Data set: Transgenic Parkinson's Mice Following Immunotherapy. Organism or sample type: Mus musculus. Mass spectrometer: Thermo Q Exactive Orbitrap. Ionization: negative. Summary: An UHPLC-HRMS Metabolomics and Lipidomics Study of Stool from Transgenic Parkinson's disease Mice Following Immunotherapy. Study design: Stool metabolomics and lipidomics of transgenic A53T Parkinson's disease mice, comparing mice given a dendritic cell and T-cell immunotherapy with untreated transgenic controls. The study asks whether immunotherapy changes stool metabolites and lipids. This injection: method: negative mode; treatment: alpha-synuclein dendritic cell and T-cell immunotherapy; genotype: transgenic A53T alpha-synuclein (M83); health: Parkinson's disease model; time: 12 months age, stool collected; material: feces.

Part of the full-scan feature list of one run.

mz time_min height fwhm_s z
452.278 1.38 9.3e4 7 1
297.243 1.39 4.1e5 9 1
351.843 1.45 6.1e5 32 -
353.840 1.45 3.8e5 28 -
479.926 1.47 2.5e5 72 1
429.859 1.48 3.3e5 31 -
654.890 1.48 1.0e5 119 -
431.856 1.48 1.0e5 24 -
478.922 1.49 2.6e6 83 -
524.912 1.63 1.1e5 75 1
614.898 1.63 1.1e5 85 -
554.346 1.78 1.6e6 8 1
622.334 1.79 9.5e4 8 -
547.385 1.85 8.4e4 9 1
607.409 1.86 1.9e6 8 1
675.397 1.87 1.4e5 8 1
248.974 2.35 7.4e4 22 -
279.233 2.86 1.1e5 9 1
1088.747 2.87 1.1e5 156 -
461.871 2.88 1.6e5 205 -
248.974 3.05 7.9e4 76 -
582.378 3.27 7.7e5 10 1
402.301 3.53 1.2e5 10 1
1188.751 3.69 8.5e4 248 -
368.317 3.89 1.4e5 9 -
952.772 3.91 1.7e5 183 1
1052.776 3.92 1.6e5 247 -
822.815 3.94 1.1e5 169 -
468.143 3.94 8.7e4 10 1
798.798 3.94 7.7e4 10 1
816.798 3.95 2.3e5 167 1
958.790 3.95 1.4e5 192 -
644.852 3.96 2.5e5 168 1
355.158 3.96 9.1e4 9 -
518.886 3.98 9.5e4 291 -
248.974 3.98 1.1e5 33 -
255.233 3.98 8.3e4 8 1
1094.764 4.00 1.0e5 207 -
654.861 4.00 7.6e4 252 -
428.317 4.10 1.8e5 9 1
281.248 4.24 8.4e4 8 -
916.801 4.44 2.8e5 238 -
780.826 4.44 3.7e5 167 -
922.818 4.45 9.3e5 291 -
394.332 4.45 2.1e5 8 1
508.356 4.45 1.6e5 11 1
248.950 4.45 9.4e4 108 -
652.873 4.46 9.7e4 278 1
786.843 4.48 2.3e6 322 1
1058.793 4.48 4.9e5 290 1
204.970 4.48 1.7e5 63 -
923.821 4.48 1.5e5 239 -
1330.743 4.48 1.2e5 202 1
484.929 4.48 9.0e4 11 -
281.248 4.48 2.4e5 8 1
1194.768 4.48 2.1e5 265 -
384.935 4.49 1.5e7 609 1
1336.759 4.49 1.1e5 6 1
1064.810 4.50 4.0e5 8 1
400.909 4.50 1.5e5 20 -
494.159 4.50 7.4e4 11 -
1200.785 4.50 2.3e5 7 1
348.954 4.50 1.5e5 15 -
264.934 4.50 1.4e5 147 -
718.856 4.50 1.4e5 13 1
212.979 4.50 8.9e4 652 -
854.831 4.50 7.8e4 18 1
248.920 4.50 7.1e4 8 -
381.174 4.52 7.5e4 9 1
248.974 4.54 1.2e5 44 -
384.961 4.54 1.1e5 74 -
384.915 4.55 8.4e4 14 -
650.868 4.55 3.4e6 311 1
798.798 4.55 7.4e4 12 -
800.822 4.56 1.2e5 32 -
788.847 4.56 8.5e4 243 1
804.817 4.57 1.3e5 84 -
802.817 4.57 1.3e5 179 -
801.819 4.57 1.1e5 281 -
936.797 4.57 7.2e4 87 1
465.304 4.59 1.4e6 8 1
403.883 4.64 2.0e5 61 -
401.885 4.65 4.1e5 61 -
362.941 4.66 2.3e5 62 -
478.922 4.70 7.0e5 57 -
539.858 4.73 5.7e5 61 -
393.893 4.74 2.7e5 62 -
537.860 4.76 1.2e6 61 -
518.915 4.76 1.7e5 59 -
382.940 4.76 2.8e5 59 -
351.843 4.77 1.2e5 59 -
410.935 4.77 1.2e5 59 -
460.917 4.78 1.4e5 59 -
394.890 5.06 1.8e5 64 -
353.840 5.09 8.4e4 59 -
479.320 5.13 1.1e5 7 1
530.865 5.15 3.2e5 92 -
666.841 5.18 1.9e5 125 -
665.844 5.22 2.0e5 144 -
430.333 5.29 1.1e5 6 1
396.348 5.52 1.2e5 5 1
493.336 5.54 3.6e5 5 1
536.387 5.60 7.6e4 8 1
384.956 5.61 8.3e4 21 -
248.947 5.62 1.3e5 560 -
384.909 5.62 1.1e5 237 -
600.853 5.62 7.2e4 8 -
1336.759 5.63 1.3e5 9 -
283.264 5.63 1.4e5 6 1
248.974 5.65 9.9e4 44 -
382.940 5.74 1.1e5 45 -
478.922 5.79 2.5e5 47 1
460.917 5.79 8.3e4 54 -
401.885 5.80 2.3e5 57 -
537.860 5.80 7.6e5 81 -
539.858 5.80 3.7e5 74 -
518.915 5.80 7.3e4 50 -
403.883 5.82 1.1e5 57 -
248.974 5.84 7.9e4 5 -
248.974 5.98 8.2e4 10 -
605.888 6.03 1.1e5 4 -
607.422 6.10 1.7e5 5 1
596.335 6.12 8.3e4 4 1
564.345 6.22 8.4e4 4 1
248.974 6.24 7.2e4 3 -
248.974 6.33 7.6e4 6 -
663.070 6.40 1.3e5 48 1
697.031 6.42 8.1e4 53 -
621.437 6.42 5.3e5 5 1
665.067 6.42 1.1e5 45 1
248.974 6.42 7.6e4 7 -
699.028 6.43 8.1e4 54 1
602.447 6.44 7.5e4 6 1
248.973 6.51 7.2e4 4 -
678.435 6.53 3.0e5 5 1
248.974 6.66 8.7e4 10 -
665.440 6.67 4.3e6 5 1
793.863 6.67 4.6e5 68 1
801.415 6.67 1.1e5 5 1
248.974 6.76 7.5e4 4 -
796.535 6.80 2.8e5 6 1
616.462 6.80 1.5e5 11 1
248.974 6.85 7.4e4 6 -
445.369 6.95 8.6e4 5 1
810.550 7.06 2.4e5 6 1
248.974 7.07 7.5e4 30 -
630.478 7.11 2.1e5 5 1
588.467 7.12 2.5e5 5 1
709.112 7.14 8.3e4 17 -
705.117 7.15 1.8e5 18 1
727.060 7.15 1.2e5 74 1
741.076 7.15 1.1e5 21 1
679.083 7.15 9.9e4 18 -
755.091 7.15 9.6e4 33 1
691.102 7.15 2.2e5 20 1
725.063 7.15 1.2e5 59 -
677.085 7.15 1.2e5 15 -
643.125 7.15 1.1e5 15 1
695.096 7.15 1.1e5 18 1
739.078 7.15 9.2e4 55 1
631.107 7.15 7.7e4 18 1
661.135 7.15 7.0e4 13 -
657.140 7.16 2.1e5 12 -
689.104 7.16 1.3e5 13 1
593.451 7.16 1.1e5 4 1
657.076 7.17 1.0e5 7 -
639.127 7.18 1.5e5 7 1
609.099 7.18 9.5e4 7 1
637.130 7.19 1.6e5 6 -
627.110 7.19 1.4e5 8 1
575.137 7.19 1.2e5 6 1
561.121 7.19 1.2e5 6 -
603.169 7.19 1.2e5 6 1
675.087 7.19 8.6e4 10 1
593.147 7.19 8.1e4 7 -
589.153 7.20 2.1e5 7 1
651.146 7.20 9.7e4 7 1
621.118 7.20 9.4e4 7 1
687.104 7.20 8.3e4 7 1
685.107 7.20 7.4e4 7 1
599.078 7.20 7.1e4 8 1
623.114 7.20 2.1e5 7 1
655.143 7.20 1.4e5 11 -
659.073 7.20 1.1e5 7 1
563.118 7.20 9.4e4 6 1
671.091 7.20 8.6e4 7 1
635.133 7.20 7.2e4 6 1
587.156 7.21 1.1e5 7 1
595.083 7.21 1.1e5 7 1
629.109 7.21 1.1e5 13 1
703.120 7.21 9.0e4 14 -
669.159 7.21 7.7e4 12 1
605.166 7.22 9.6e4 7 -
659.137 7.24 1.6e5 14 -
671.156 7.24 1.2e5 13 1
383.354 7.25 2.2e5 5 -
719.133 7.26 1.1e5 28 1
753.094 7.27 8.2e4 33 -
705.483 7.28 9.7e4 5 -
1330.743 7.31 7.3e4 25 -
